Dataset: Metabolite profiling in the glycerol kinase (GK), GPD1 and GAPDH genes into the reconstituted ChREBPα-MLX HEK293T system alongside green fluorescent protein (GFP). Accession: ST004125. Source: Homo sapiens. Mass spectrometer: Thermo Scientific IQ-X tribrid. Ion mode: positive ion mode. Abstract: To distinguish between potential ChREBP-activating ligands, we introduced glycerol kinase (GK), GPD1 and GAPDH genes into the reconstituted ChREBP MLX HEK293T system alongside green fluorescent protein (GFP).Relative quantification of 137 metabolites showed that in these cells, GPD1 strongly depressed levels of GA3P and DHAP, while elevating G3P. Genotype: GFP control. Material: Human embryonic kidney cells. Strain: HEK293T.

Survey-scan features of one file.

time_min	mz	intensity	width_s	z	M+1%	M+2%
8.92	501.062	5.9e4	6	-	-	-
8.92	88.039	5.1e4	11	-	-	-
8.92	205.064	4.3e4	6	-	-	-
8.92	434.163	4.2e4	8	-	-	-
8.92	148.043	4.0e4	12	-	-	-
8.92	206.048	4.0e4	6	-	-	-
8.92	222.199	3.5e4	6	-	-	-
8.95	178.053	4.6e5	9	1	6	-
8.95	175.054	4.6e5	11	1	5	-
8.95	224.073	4.1e5	9	-	-	-
8.95	176.038	3.2e5	9	-	-	-
8.95	262.140	2.0e5	12	-	-	-
8.95	278.995	1.2e5	9	-	-	-
8.95	177.069	1.1e5	9	-	-	-
8.95	221.059	9.5e4	11	-	-	-
8.95	129.048	8.0e4	9	-	-	-
8.95	158.027	7.4e4	9	-	-	-
8.95	239.070	6.6e4	9	-	-	-
8.95	173.038	6.1e4	11	-	-	-
8.95	110.071	5.7e4	19	-	-	-
8.95	613.160	5.0e4	9	-	-	-
8.95	280.990	4.4e4	9	-	-	-
8.95	191.049	4.2e4	9	-	-	-
8.97	310.114	3.8e5	9	1	13	-
8.97	276.156	3.6e5	6	1	16	-
8.97	492.009	3.1e5	8	1	15	-
8.97	250.051	2.4e5	14	-	-	-
8.97	232.141	2.2e5	8	-	-	-
8.97	185.116	9.2e4	19	-	-	-
8.97	360.141	6.9e4	9	-	-	-
8.97	247.167	6.6e4	49	-	-	-
8.97	204.134	6.4e4	8	-	-	-
8.97	163.054	5.7e4	39	-	-	-
8.97	161.027	4.3e4	11	-	-	-
8.97	288.030	4.2e4	8	-	-	-
8.97	920.347	4.0e4	6	-	-	-
8.97	271.183	4.0e4	25	-	-	-
8.97	190.119	4.0e4	6	-	-	-
9.00	789.130	3.1e5	9	1	25	10
9.00	272.053	2.7e5	8	1	24	-
9.00	243.027	2.7e5	9	-	-	-
9.00	261.037	1.2e5	6	-	-	-
9.00	513.978	7.7e4	6	-	-	-
9.00	174.076	6.9e4	9	-	-	-
9.00	365.113	6.5e4	9	-	-	-
9.00	219.006	6.4e4	8	-	-	-
9.00	237.016	6.4e4	12	-	-	-
9.00	171.006	5.7e4	6	-	-	-
9.00	173.092	5.4e4	286	-	-	-
9.00	273.132	4.9e4	9	-	-	-
9.00	291.065	4.2e4	6	-	-	-
9.02	262.051	3.4e5	25	-	-	-
9.02	760.586	1.3e5	48	-	-	-
9.02	184.064	5.2e4	12	-	-	-
9.05	74.096	6.1e5	15	1	5	-
9.05	303.048	2.3e5	14	1	10	-
9.05	567.063	1.5e5	8	1	14	-
9.05	97.029	1.4e5	9	-	-	-
9.05	348.141	1.2e5	6	-	-	-
9.05	307.033	7.0e4	8	-	-	-
9.05	184.066	6.1e4	11	-	-	-
9.05	327.086	4.3e4	6	-	-	-
9.08	809.013	1.5e5	8	-	-	-
9.08	248.077	1.5e5	9	-	-	-
9.08	605.019	1.4e5	9	1	19	14
9.08	239.139	1.1e5	28	-	-	-
9.08	228.089	1.1e5	23	-	-	-
9.08	589.045	7.3e4	9	-	-	-
9.08	323.091	6.6e4	8	-	-	-
9.08	352.093	6.1e4	19	-	-	-
9.08	274.972	5.9e4	9	-	-	-
9.08	292.983	5.4e4	9	-	-	-
9.10	273.037	3.1e5	8	1	9	-
9.10	291.119	2.4e5	9	1	13	-
9.10	134.045	2.1e5	8	-	-	-
9.10	177.051	1.9e5	8	-	-	-
9.10	230.104	1.4e5	46	-	-	-
9.10	259.093	6.7e4	8	-	-	-
9.10	761.589	6.3e4	48	1	30	-
9.10	219.134	5.3e4	9	-	-	-
9.10	786.601	4.8e4	45	-	-	-
9.10	291.048	4.2e4	8	-	-	-
9.13	277.104	4.9e5	8	1	12	-
9.13	482.998	2.0e5	8	-	-	-
9.13	500.024	1.8e5	8	-	-	-
9.13	504.967	1.1e5	8	-	-	-
9.13	306.077	8.8e4	22	-	-	-
9.13	236.164	4.9e4	11	-	-	-
9.13	732.554	4.8e4	48	-	-	-
9.13	431.178	3.5e4	11	-	-	-
9.15	318.041	2.0e5	8	-	-	-
9.15	265.633	3.9e4	8	-	-	-
9.15	186.016	3.7e4	6	-	-	-
9.18	338.102	1.1e5	9	-	-	-
9.18	977.369	3.8e4	6	-	-	-
9.18	463.096	3.4e4	8	-	-	-
9.21	291.131	2.7e5	8	1	11	-
9.21	266.056	6.0e4	17	-	-	-
9.21	290.146	5.2e4	9	-	-	-
9.21	234.077	4.9e4	16	-	-	-
